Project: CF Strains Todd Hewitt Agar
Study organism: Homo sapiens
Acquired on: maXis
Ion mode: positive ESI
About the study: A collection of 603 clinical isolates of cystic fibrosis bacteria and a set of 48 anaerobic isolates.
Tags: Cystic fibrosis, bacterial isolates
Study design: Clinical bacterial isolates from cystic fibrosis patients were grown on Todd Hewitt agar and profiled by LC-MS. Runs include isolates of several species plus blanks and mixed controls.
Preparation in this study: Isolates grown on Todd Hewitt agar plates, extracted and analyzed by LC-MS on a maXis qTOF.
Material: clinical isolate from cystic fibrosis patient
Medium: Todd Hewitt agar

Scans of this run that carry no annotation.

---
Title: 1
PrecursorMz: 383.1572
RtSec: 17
data:
- [84.0913, 8]
- [118.1023, 11]
- [134.0358, 10]
- [140.0842, 21]
- [146.0348, 6]
- [156.0931, 6]
- [176.0857, 10]
- [203.0753, 100]
- [211.1680, 6]
- [235.1458, 7]

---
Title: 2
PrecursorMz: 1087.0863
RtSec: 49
data:
- [120.0800, 7]
- [166.0859, 21]
- [167.0933, 4]
- [175.1161, 5]
- [268.1297, 4]
- [366.2094, 4]
- [619.6785, 4]
- [922.0063, 100]
- [922.1386, 5]
- [923.0134, 20]

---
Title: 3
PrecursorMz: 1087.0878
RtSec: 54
data:
- [120.0798, 9]
- [166.0858, 25]
- [167.0869, 5]
- [514.1067, 4]
- [518.1624, 3]
- [876.2757, 4]
- [922.0082, 100]
- [923.0123, 34]
- [924.0105, 6]

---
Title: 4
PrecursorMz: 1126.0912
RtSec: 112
data:
- [188.0699, 82]
- [189.0735, 26]
- [203.0514, 57]
- [205.0957, 100]
- [206.1004, 44]
- [427.1701, 16]
- [440.1229, 20]
- [504.2647, 16]
- [775.2840, 17]
- [922.0168, 37]

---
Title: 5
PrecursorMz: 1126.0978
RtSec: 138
data:
- [67.9071, 9]
- [169.8762, 10]
- [188.0699, 46]
- [189.0764, 13]
- [205.0970, 100]
- [206.1057, 15]
- [334.1583, 11]
- [493.8421, 11]
- [922.0132, 22]
- [943.9801, 11]

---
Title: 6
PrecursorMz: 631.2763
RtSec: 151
data:
- [166.0556, 18]
- [199.1074, 28]
- [205.0997, 11]
- [222.1222, 10]
- [244.1293, 16]
- [263.1047, 100]
- [369.1700, 14]
- [466.2343, 10]
- [613.2683, 14]
- [631.2745, 34]

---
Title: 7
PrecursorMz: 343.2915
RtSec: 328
data:
- [84.0839, 20]
- [102.0959, 16]
- [165.1626, 15]
- [183.2018, 14]
- [188.0662, 15]
- [194.0341, 19]
- [231.1275, 15]
- [240.1630, 14]
- [240.2294, 100]
- [275.9956, 15]

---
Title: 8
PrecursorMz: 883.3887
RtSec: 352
data:
- [115.0849, 12]
- [224.1306, 13]
- [241.9161, 18]
- [243.1638, 14]
- [280.1227, 13]
- [453.1854, 100]
- [454.1935, 31]
- [714.3542, 13]
- [787.0408, 12]
- [789.3235, 12]

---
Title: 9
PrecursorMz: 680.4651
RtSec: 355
data:
- [174.0625, 17]
- [223.1346, 18]
- [229.1552, 17]
- [234.9573, 19]
- [469.1630, 19]
- [505.1177, 18]
- [562.1133, 17]
- [634.3627, 19]
- [654.5280, 18]
- [680.4619, 100]

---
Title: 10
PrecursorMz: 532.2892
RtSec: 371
data:
- [105.0679, 7]
- [119.0849, 11]
- [135.0772, 7]
- [252.8210, 5]
- [281.1369, 8]
- [326.1684, 4]
- [437.1939, 100]
- [438.1955, 73]
- [439.1968, 13]
- [440.1978, 6]

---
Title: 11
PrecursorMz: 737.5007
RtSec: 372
data:
- [131.0041, 24]
- [229.1523, 15]
- [404.9155, 16]
- [421.2009, 15]
- [437.1949, 61]
- [438.2042, 16]
- [563.2076, 15]
- [614.7990, 15]
- [735.4688, 23]
- [737.5004, 100]

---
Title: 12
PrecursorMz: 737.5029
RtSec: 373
data:
- [117.0919, 22]
- [131.0792, 13]
- [160.0072, 11]
- [437.1967, 30]
- [438.1972, 22]
- [439.2122, 12]
- [448.2554, 11]
- [480.8221, 13]
- [527.7546, 12]
- [737.5044, 100]

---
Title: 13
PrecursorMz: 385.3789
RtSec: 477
data:
- [103.8813, 12]
- [152.1498, 14]
- [172.9474, 12]
- [258.0635, 13]
- [324.3259, 100]
- [324.3759, 11]
- [325.3272, 20]
- [326.3230, 13]
- [346.9243, 11]
- [349.1829, 12]

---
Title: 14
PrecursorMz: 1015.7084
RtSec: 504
data:
- [348.9901, 7]
- [373.1855, 10]
- [440.8789, 9]
- [614.9528, 7]
- [685.4348, 100]
- [685.5493, 8]
- [686.4336, 58]
- [687.4407, 26]
- [687.5380, 7]
- [1011.3177, 9]

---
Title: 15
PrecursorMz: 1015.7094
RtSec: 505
data:
- [377.1555, 5]
- [405.2243, 4]
- [446.1373, 5]
- [639.1196, 4]
- [682.6657, 5]
- [685.4360, 100]
- [686.4409, 47]
- [686.5408, 4]
- [687.4389, 17]
- [687.4802, 6]

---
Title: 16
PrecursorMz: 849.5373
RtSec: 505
data:
- [302.8727, 7]
- [353.2666, 16]
- [466.4724, 7]
- [515.1584, 7]
- [519.2615, 100]
- [520.2671, 56]
- [578.5262, 8]
- [807.9952, 7]
- [847.5597, 10]
- [847.6622, 7]

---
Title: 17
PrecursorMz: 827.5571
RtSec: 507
data:
- [162.9011, 17]
- [353.2645, 17]
- [354.2684, 26]
- [441.2188, 17]
- [494.3244, 13]
- [497.2789, 100]
- [498.2801, 31]
- [499.2821, 15]
- [523.4645, 16]
- [823.5682, 18]

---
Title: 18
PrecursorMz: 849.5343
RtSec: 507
data:
- [261.1803, 10]
- [351.7137, 9]
- [353.2639, 17]
- [354.2700, 10]
- [390.9025, 9]
- [517.8597, 9]
- [519.2595, 100]
- [520.2633, 71]
- [521.2737, 14]
- [521.3244, 10]

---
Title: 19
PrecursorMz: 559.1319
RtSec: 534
data:
- [114.0891, 17]
- [166.0889, 31]
- [223.0606, 14]
- [285.8211, 16]
- [299.0710, 14]
- [342.2820, 14]
- [344.1381, 17]
- [357.0810, 14]
- [473.9682, 13]
- [559.1291, 100]

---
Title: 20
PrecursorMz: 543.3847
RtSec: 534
data:
- [195.1158, 14]
- [217.0566, 15]
- [281.1086, 13]
- [297.2045, 12]
- [301.0656, 12]
- [323.1920, 14]
- [394.7913, 13]
- [464.4347, 15]
- [541.8541, 14]
- [543.3904, 100]

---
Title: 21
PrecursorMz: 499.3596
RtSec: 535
data:
- [176.0593, 8]
- [176.9414, 11]
- [184.8917, 20]
- [187.0836, 7]
- [254.2489, 8]
- [346.1621, 7]
- [400.4798, 12]
- [481.3368, 7]
- [496.3196, 8]
- [499.3591, 100]

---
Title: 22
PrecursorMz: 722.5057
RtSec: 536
data:
- [495.2671, 6]
- [551.3246, 9]
- [577.5233, 7]
- [578.5058, 5]
- [579.5300, 8]
- [580.5364, 5]
- [607.3885, 11]
- [663.4509, 8]
- [685.4349, 100]
- [686.4371, 12]

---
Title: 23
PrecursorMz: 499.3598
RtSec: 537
data:
- [116.0532, 15]
- [184.0211, 11]
- [184.1263, 12]
- [239.1786, 12]
- [243.1146, 12]
- [268.2929, 11]
- [322.2173, 11]
- [335.1444, 13]
- [338.1316, 11]
- [499.3594, 100]

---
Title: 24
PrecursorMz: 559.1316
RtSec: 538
data:
- [180.8741, 10]
- [185.8838, 9]
- [227.0420, 10]
- [284.8476, 12]
- [286.9955, 9]
- [301.2101, 100]
- [302.2170, 16]
- [311.2958, 10]
- [489.2196, 9]
- [559.1342, 21]

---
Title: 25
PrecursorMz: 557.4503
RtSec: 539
data:
- [130.9701, 7]
- [146.9212, 7]
- [242.8449, 8]
- [284.1602, 6]
- [284.8442, 6]
- [301.2129, 100]
- [301.2704, 6]
- [302.2155, 21]
- [304.3170, 6]
- [519.3311, 7]

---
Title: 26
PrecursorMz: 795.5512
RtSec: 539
data:
- [221.1754, 81]
- [236.1591, 34]
- [250.1788, 95]
- [266.1703, 35]
- [408.3075, 28]
- [551.3281, 70]
- [607.3897, 72]
- [608.3967, 31]
- [663.4487, 100]
- [664.4549, 64]

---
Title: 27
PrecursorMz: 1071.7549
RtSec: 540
data:
- [221.1728, 25]
- [250.1777, 28]
- [266.1699, 28]
- [362.2996, 14]
- [408.3095, 32]
- [411.3093, 51]
- [412.3083, 17]
- [685.4348, 100]
- [686.4397, 37]
- [687.4332, 17]

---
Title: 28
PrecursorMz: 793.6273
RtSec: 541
data:
- [130.0980, 20]
- [130.1557, 35]
- [132.1001, 65]
- [221.1752, 38]
- [250.1770, 42]
- [495.2665, 36]
- [551.3286, 32]
- [607.3927, 100]
- [663.4516, 74]
- [665.4453, 24]

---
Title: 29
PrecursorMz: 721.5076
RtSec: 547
data:
- [439.3897, 10]
- [495.2609, 13]
- [577.5170, 15]
- [578.5121, 16]
- [579.5316, 14]
- [607.3883, 16]
- [663.4551, 13]
- [664.4581, 15]
- [685.4349, 100]
- [686.4354, 11]

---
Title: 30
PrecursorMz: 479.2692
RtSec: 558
data:
- [94.0633, 13]
- [211.1463, 10]
- [212.0977, 10]
- [220.0220, 14]
- [229.1166, 13]
- [256.1417, 12]
- [353.4122, 14]
- [371.2219, 13]
- [403.1818, 12]
- [479.2678, 100]

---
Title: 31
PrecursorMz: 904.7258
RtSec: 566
data:
- [184.0588, 9]
- [242.2839, 100]
- [243.1154, 9]
- [243.9396, 8]
- [373.2430, 10]
- [402.7786, 9]
- [607.3887, 15]
- [608.4048, 11]
- [663.4550, 13]
- [664.4550, 9]

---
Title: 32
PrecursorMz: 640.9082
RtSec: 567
data:
- [87.0438, 72]
- [101.0081, 47]
- [133.1011, 43]
- [146.1077, 48]
- [157.1084, 50]
- [162.0579, 54]
- [261.1703, 61]
- [319.2156, 52]
- [639.3996, 58]
- [640.9095, 100]

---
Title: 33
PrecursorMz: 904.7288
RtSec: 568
data:
- [55.0515, 18]
- [131.0314, 17]
- [237.1503, 16]
- [242.2819, 100]
- [243.2859, 40]
- [244.1319, 15]
- [245.1455, 16]
- [313.2730, 16]
- [607.3956, 22]
- [663.4523, 38]

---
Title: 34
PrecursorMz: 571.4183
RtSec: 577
data:
- [116.0147, 9]
- [205.1951, 8]
- [244.0703, 8]
- [287.1607, 9]
- [311.2870, 9]
- [348.0588, 9]
- [459.2662, 8]
- [528.3630, 9]
- [569.4155, 9]
- [571.4186, 100]

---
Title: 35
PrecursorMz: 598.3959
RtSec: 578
data:
- [87.0446, 17]
- [133.0891, 18]
- [329.3037, 20]
- [341.2755, 17]
- [351.2928, 17]
- [402.8069, 19]
- [486.1600, 17]
- [596.2922, 100]
- [596.5005, 23]
- [598.3945, 24]

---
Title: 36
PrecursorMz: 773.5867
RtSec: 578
data:
- [88.0770, 15]
- [140.0684, 17]
- [147.0780, 15]
- [203.1366, 16]
- [219.1751, 33]
- [249.1432, 16]
- [417.3795, 14]
- [551.3240, 16]
- [771.5001, 20]
- [773.5801, 100]

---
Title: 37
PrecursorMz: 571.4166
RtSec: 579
data:
- [89.0665, 15]
- [131.0701, 14]
- [162.9069, 14]
- [188.1018, 13]
- [222.1381, 14]
- [441.2959, 11]
- [463.2229, 11]
- [568.5762, 12]
- [569.3741, 16]
- [571.4183, 100]

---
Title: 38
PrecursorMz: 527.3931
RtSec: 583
data:
- [177.1081, 10]
- [177.1584, 13]
- [193.0526, 11]
- [229.1586, 10]
- [233.1937, 12]
- [311.2852, 11]
- [319.1841, 12]
- [329.2024, 11]
- [524.3217, 14]
- [527.3909, 100]

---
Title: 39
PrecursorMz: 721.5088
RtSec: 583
data:
- [495.2629, 12]
- [551.3247, 30]
- [577.5198, 18]
- [578.5220, 13]
- [579.5258, 21]
- [607.3904, 31]
- [609.3836, 14]
- [663.4570, 17]
- [664.4606, 21]
- [685.4359, 100]

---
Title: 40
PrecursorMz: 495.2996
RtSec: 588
data:
- [109.0686, 6]
- [161.0196, 5]
- [176.0656, 7]
- [207.9290, 6]
- [272.2569, 6]
- [401.3952, 6]
- [413.2668, 8]
- [445.1757, 6]
- [490.2002, 6]
- [495.2975, 100]

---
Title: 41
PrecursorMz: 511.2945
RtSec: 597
data:
- [151.1437, 14]
- [155.1439, 15]
- [211.1550, 15]
- [217.1271, 15]
- [239.0188, 16]
- [256.2629, 38]
- [283.2587, 42]
- [508.5020, 17]
- [508.5738, 19]
- [511.2944, 100]

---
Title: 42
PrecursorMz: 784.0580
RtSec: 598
data:
- [175.1340, 100]
- [186.1227, 96]
- [215.1449, 78]
- [234.1782, 38]
- [291.2176, 63]
- [331.2242, 37]
- [459.0012, 39]
- [582.8224, 44]
- [663.4575, 36]
- [781.5021, 39]

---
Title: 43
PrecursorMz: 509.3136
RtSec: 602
data:
- [139.1124, 15]
- [184.9769, 14]
- [211.1087, 15]
- [254.2426, 14]
- [256.2611, 14]
- [302.8587, 15]
- [371.1490, 13]
- [506.3331, 22]
- [507.3103, 14]
- [509.3141, 100]

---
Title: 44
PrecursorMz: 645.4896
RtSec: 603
data:
- [154.0859, 17]
- [157.0837, 16]
- [205.1066, 22]
- [268.9966, 18]
- [284.8206, 17]
- [338.8191, 16]
- [500.7629, 16]
- [509.3163, 16]
- [614.5385, 15]
- [645.4905, 100]

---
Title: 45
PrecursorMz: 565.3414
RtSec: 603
data:
- [197.0812, 12]
- [247.1326, 12]
- [281.2920, 18]
- [282.2809, 14]
- [310.3125, 20]
- [311.3152, 12]
- [488.4196, 11]
- [543.3455, 12]
- [563.3740, 32]
- [565.3406, 100]

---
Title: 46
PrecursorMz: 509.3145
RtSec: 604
data:
- [200.2049, 14]
- [261.1382, 18]
- [283.2657, 23]
- [343.1402, 17]
- [371.1590, 36]
- [404.7914, 18]
- [506.3338, 16]
- [507.3345, 20]
- [507.3798, 21]
- [509.3163, 100]

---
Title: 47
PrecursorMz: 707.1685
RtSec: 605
data:
- [215.1364, 19]
- [233.2388, 18]
- [242.2779, 19]
- [356.0677, 26]
- [357.0602, 33]
- [538.4991, 25]
- [552.3344, 19]
- [564.4942, 25]
- [607.3900, 34]
- [707.1708, 100]

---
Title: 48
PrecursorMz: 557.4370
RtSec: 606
data:
- [157.0910, 11]
- [214.8974, 10]
- [221.1405, 11]
- [234.8994, 10]
- [457.2887, 15]
- [513.3467, 13]
- [514.3632, 9]
- [554.4102, 9]
- [554.8643, 16]
- [557.4363, 100]

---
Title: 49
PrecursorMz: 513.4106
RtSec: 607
data:
- [256.1637, 9]
- [265.1499, 9]
- [283.2655, 11]
- [370.8271, 10]
- [371.1570, 10]
- [402.2239, 10]
- [457.2986, 19]
- [480.3775, 11]
- [510.3141, 9]
- [513.4120, 100]

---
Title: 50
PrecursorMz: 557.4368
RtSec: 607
data:
- [107.9607, 19]
- [132.1008, 17]
- [135.0000, 17]
- [166.0991, 17]
- [239.1524, 19]
- [402.2239, 20]
- [457.2856, 23]
- [554.8743, 25]
- [555.4345, 23]
- [557.4336, 100]

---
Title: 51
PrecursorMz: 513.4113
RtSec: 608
data:
- [144.0750, 10]
- [208.0983, 11]
- [240.2651, 9]
- [315.1517, 9]
- [387.2011, 10]
- [423.3992, 10]
- [469.1379, 9]
- [469.3102, 10]
- [511.3901, 12]
- [513.4119, 100]

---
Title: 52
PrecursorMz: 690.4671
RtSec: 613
data:
- [118.9707, 21]
- [190.9049, 40]
- [193.0993, 26]
- [214.1579, 24]
- [452.8376, 21]
- [497.4757, 24]
- [554.4293, 22]
- [687.4363, 25]
- [688.4836, 23]
- [690.4615, 100]

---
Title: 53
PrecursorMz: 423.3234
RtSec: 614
data:
- [157.1035, 8]
- [184.9740, 7]
- [223.9937, 8]
- [252.8337, 7]
- [311.8147, 7]
- [354.1371, 7]
- [399.3783, 8]
- [407.2951, 24]
- [408.2924, 8]
- [423.3228, 100]

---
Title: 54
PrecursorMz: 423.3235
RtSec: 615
data:
- [81.0690, 15]
- [184.8900, 27]
- [285.1523, 15]
- [335.2455, 16]
- [361.1102, 16]
- [393.2635, 16]
- [407.2984, 20]
- [408.2943, 16]
- [421.3514, 14]
- [423.3228, 100]

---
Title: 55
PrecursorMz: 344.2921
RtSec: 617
data:
- [118.9467, 6]
- [119.0855, 8]
- [231.1635, 7]
- [240.2428, 10]
- [245.1791, 11]
- [319.1974, 6]
- [328.2621, 10]
- [329.2682, 13]
- [330.2692, 7]
- [344.2948, 100]

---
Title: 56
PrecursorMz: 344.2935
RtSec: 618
data:
- [175.0688, 11]
- [189.1584, 10]
- [217.1122, 10]
- [232.1776, 9]
- [299.1852, 10]
- [301.2488, 11]
- [314.2545, 10]
- [328.2624, 23]
- [329.2685, 34]
- [344.2940, 100]

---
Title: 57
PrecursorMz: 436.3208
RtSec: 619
data:
- [107.9671, 9]
- [111.0332, 9]
- [165.0914, 10]
- [176.0676, 10]
- [338.2084, 10]
- [351.2108, 10]
- [381.2511, 11]
- [393.3000, 10]
- [411.8137, 11]
- [436.3191, 100]

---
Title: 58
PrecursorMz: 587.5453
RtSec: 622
data:
- [123.0777, 12]
- [162.0505, 13]
- [176.0619, 11]
- [185.9026, 11]
- [311.2954, 17]
- [392.3027, 12]
- [553.8306, 12]
- [584.3831, 15]
- [584.4442, 12]
- [587.5464, 100]

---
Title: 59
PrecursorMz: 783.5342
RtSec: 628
data:
- [87.0434, 81]
- [117.0931, 47]
- [200.1202, 100]
- [203.1288, 97]
- [206.1366, 49]
- [229.1393, 83]
- [515.3201, 38]
- [663.4499, 57]
- [664.4467, 35]
- [780.5696, 48]

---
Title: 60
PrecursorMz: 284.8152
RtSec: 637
data:
- [118.0880, 28]
- [126.0041, 27]
- [146.0624, 62]
- [147.0877, 28]
- [175.0622, 75]
- [186.0547, 100]
- [188.0718, 85]
- [210.1280, 32]
- [242.2818, 43]
- [268.0913, 29]

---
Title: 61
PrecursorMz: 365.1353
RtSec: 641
data:
- [107.0868, 52]
- [146.1080, 68]
- [183.1861, 50]
- [184.1667, 74]
- [292.1441, 63]
- [304.1263, 61]
- [305.0561, 61]
- [324.3727, 89]
- [349.3170, 100]
- [363.1667, 51]

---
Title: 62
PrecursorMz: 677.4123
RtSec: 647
data:
- [133.0899, 16]
- [166.1301, 15]
- [176.0674, 16]
- [210.2605, 18]
- [226.9540, 18]
- [345.0500, 14]
- [560.3956, 15]
- [675.4236, 16]
- [675.4738, 27]
- [677.4061, 100]

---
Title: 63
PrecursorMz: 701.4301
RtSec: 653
data:
- [132.9201, 15]
- [145.0955, 13]
- [198.8656, 14]
- [563.4987, 13]
- [644.3529, 16]
- [645.3594, 16]
- [676.4409, 13]
- [698.4608, 21]
- [699.4474, 16]
- [701.4272, 100]

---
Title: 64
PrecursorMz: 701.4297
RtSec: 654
data:
- [215.1398, 4]
- [276.9448, 4]
- [376.0367, 5]
- [449.3214, 5]
- [538.2374, 5]
- [563.5036, 13]
- [644.3585, 5]
- [698.4521, 11]
- [698.9495, 6]
- [701.4279, 100]

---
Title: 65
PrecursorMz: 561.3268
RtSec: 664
data:
- [153.0562, 17]
- [190.0565, 12]
- [209.0975, 13]
- [287.9730, 11]
- [326.7796, 16]
- [558.5237, 16]
- [559.3841, 32]
- [559.5171, 40]
- [559.5762, 14]
- [561.3237, 100]

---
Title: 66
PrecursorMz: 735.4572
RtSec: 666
data:
- [92.0803, 18]
- [116.0853, 15]
- [196.0055, 18]
- [198.9807, 15]
- [510.9929, 16]
- [515.3205, 14]
- [647.4114, 16]
- [733.4772, 43]
- [733.5394, 42]
- [735.4544, 100]

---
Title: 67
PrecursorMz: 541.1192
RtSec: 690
data:
- [95.0879, 18]
- [125.0818, 15]
- [175.1452, 15]
- [176.0699, 14]
- [200.9738, 15]
- [211.0566, 18]
- [300.0593, 27]
- [419.0050, 14]
- [539.3675, 14]
- [541.1264, 100]

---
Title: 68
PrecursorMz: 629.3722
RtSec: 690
data:
- [90.9772, 14]
- [121.1053, 13]
- [135.0024, 16]
- [142.9413, 14]
- [152.8594, 12]
- [158.9640, 12]
- [176.0733, 14]
- [189.0710, 17]
- [352.3029, 13]
- [629.3723, 100]

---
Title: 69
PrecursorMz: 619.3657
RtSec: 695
data:
- [158.9651, 17]
- [162.0477, 18]
- [266.0211, 18]
- [298.0238, 19]
- [313.0689, 15]
- [515.3195, 16]
- [565.9563, 16]
- [616.6043, 16]
- [617.3839, 16]
- [619.3646, 100]

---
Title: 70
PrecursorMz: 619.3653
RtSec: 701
data:
- [163.1479, 21]
- [216.9276, 11]
- [234.1201, 11]
- [273.1759, 12]
- [551.3627, 15]
- [561.2654, 12]
- [573.3607, 12]
- [617.4013, 12]
- [617.4545, 15]
- [619.3626, 100]

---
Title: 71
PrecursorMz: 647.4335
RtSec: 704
data:
- [115.0809, 11]
- [124.9331, 13]
- [371.1589, 13]
- [608.4182, 100]
- [609.4214, 53]
- [610.2595, 12]
- [610.4302, 17]
- [614.3915, 11]
- [645.2863, 12]
- [647.4278, 39]

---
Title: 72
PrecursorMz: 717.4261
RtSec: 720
data:
- [83.0827, 11]
- [158.9880, 13]
- [175.1242, 13]
- [180.1823, 11]
- [298.9551, 11]
- [485.5944, 11]
- [497.2779, 100]
- [498.2759, 27]
- [651.4761, 12]
- [717.4328, 22]

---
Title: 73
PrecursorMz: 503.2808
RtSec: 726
data:
- [147.0054, 16]
- [160.1102, 16]
- [162.0504, 24]
- [185.8862, 23]
- [189.0627, 18]
- [216.9218, 16]
- [252.8826, 19]
- [457.2772, 50]
- [501.3665, 25]
- [503.2856, 100]

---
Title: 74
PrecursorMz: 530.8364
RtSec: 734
data:
- [123.9437, 17]
- [137.0821, 18]
- [158.9640, 28]
- [174.0471, 17]
- [226.9526, 100]
- [462.9533, 19]
- [465.2188, 21]
- [465.3731, 17]
- [485.2434, 18]
- [503.3057, 17]

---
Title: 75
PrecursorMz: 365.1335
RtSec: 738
data:
- [90.9729, 45]
- [140.9734, 35]
- [158.9639, 100]
- [162.0432, 32]
- [163.0520, 48]
- [228.9935, 35]
- [305.1572, 59]

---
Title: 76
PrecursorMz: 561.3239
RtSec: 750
data:
- [200.0650, 15]
- [226.9518, 21]
- [229.1170, 14]
- [515.3188, 32]
- [544.4686, 17]
- [558.4310, 15]
- [558.5485, 15]
- [559.3798, 72]
- [559.5223, 45]
- [561.3264, 100]

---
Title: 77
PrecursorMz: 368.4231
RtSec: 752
data:
- [65.0482, 9]
- [139.9152, 6]
- [176.0645, 8]
- [184.8875, 7]
- [248.7631, 9]
- [264.2055, 6]
- [310.3525, 8]
- [324.3314, 19]
- [362.3167, 10]
- [368.4249, 100]

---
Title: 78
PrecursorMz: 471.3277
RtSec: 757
data:
- [107.9691, 18]
- [162.0462, 25]
- [172.1224, 16]
- [176.0865, 16]
- [186.9053, 15]
- [197.0086, 16]
- [310.0447, 16]
- [318.8752, 15]
- [459.3592, 18]
- [471.3286, 100]

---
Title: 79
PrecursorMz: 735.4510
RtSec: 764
data:
- [175.1318, 17]
- [184.0692, 16]
- [184.8873, 16]
- [226.9505, 29]
- [283.2688, 16]
- [430.9129, 16]
- [460.0361, 16]
- [732.5544, 20]
- [733.5422, 16]
- [735.4534, 100]

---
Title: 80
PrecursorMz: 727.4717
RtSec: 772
data:
- [231.1190, 5]
- [258.1594, 5]
- [342.1867, 5]
- [476.2695, 5]
- [685.4374, 100]
- [686.4394, 45]
- [686.5218, 12]
- [687.4407, 7]
- [711.5422, 5]
- [727.4683, 7]

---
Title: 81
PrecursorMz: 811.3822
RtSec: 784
data:
- [87.0406, 11]
- [117.0898, 13]
- [130.8473, 13]
- [152.0826, 22]
- [365.7192, 12]
- [495.2530, 12]
- [685.4384, 100]
- [685.5093, 17]
- [686.4350, 33]
- [767.9464, 13]

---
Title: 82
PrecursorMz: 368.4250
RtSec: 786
data:
- [86.1013, 8]
- [162.0558, 10]
- [183.1889, 7]
- [184.8906, 16]
- [217.0980, 9]
- [232.9815, 8]
- [324.3286, 13]
- [325.3356, 21]
- [341.8229, 8]
- [368.4265, 100]

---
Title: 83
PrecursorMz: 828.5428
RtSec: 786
data:
- [109.8508, 7]
- [124.0896, 19]
- [165.1091, 10]
- [166.0978, 100]
- [166.1181, 25]
- [166.1563, 8]
- [167.0992, 19]
- [169.1327, 8]
- [226.9527, 8]
- [825.5580, 8]

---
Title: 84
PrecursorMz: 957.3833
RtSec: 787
data:
- [90.9790, 11]
- [186.1280, 10]
- [226.9513, 100]
- [227.9447, 14]
- [233.1727, 10]
- [294.9373, 10]
- [295.1557, 10]
- [447.8983, 11]
- [685.4404, 22]
- [686.4450, 21]

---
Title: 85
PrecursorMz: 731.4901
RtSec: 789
data:
- [195.0031, 4]
- [226.9491, 4]
- [685.4353, 7]
- [686.4364, 100]
- [687.4409, 72]
- [687.5099, 4]
- [688.4416, 18]
- [689.4487, 4]

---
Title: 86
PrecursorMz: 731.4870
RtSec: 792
data:
- [158.9644, 34]
- [195.0030, 53]
- [200.9496, 14]
- [226.9502, 34]
- [252.8739, 15]
- [362.9213, 24]
- [685.4312, 16]
- [686.4384, 100]
- [687.4412, 100]
- [688.4480, 26]

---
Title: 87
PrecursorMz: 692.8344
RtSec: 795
data:
- [158.9668, 30]
- [188.1044, 19]
- [216.9204, 46]
- [218.9193, 24]
- [226.9478, 100]
- [420.0470, 15]
- [420.8808, 22]
- [551.5021, 22]
- [552.5180, 16]
- [607.3807, 37]

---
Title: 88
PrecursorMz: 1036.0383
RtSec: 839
data:
- [115.0376, 20]
- [115.0635, 21]
- [551.3998, 19]
- [734.2070, 20]
- [759.7201, 29]
- [812.9601, 29]
- [847.8682, 19]
- [894.2673, 24]
- [943.9913, 100]
- [944.9984, 59]
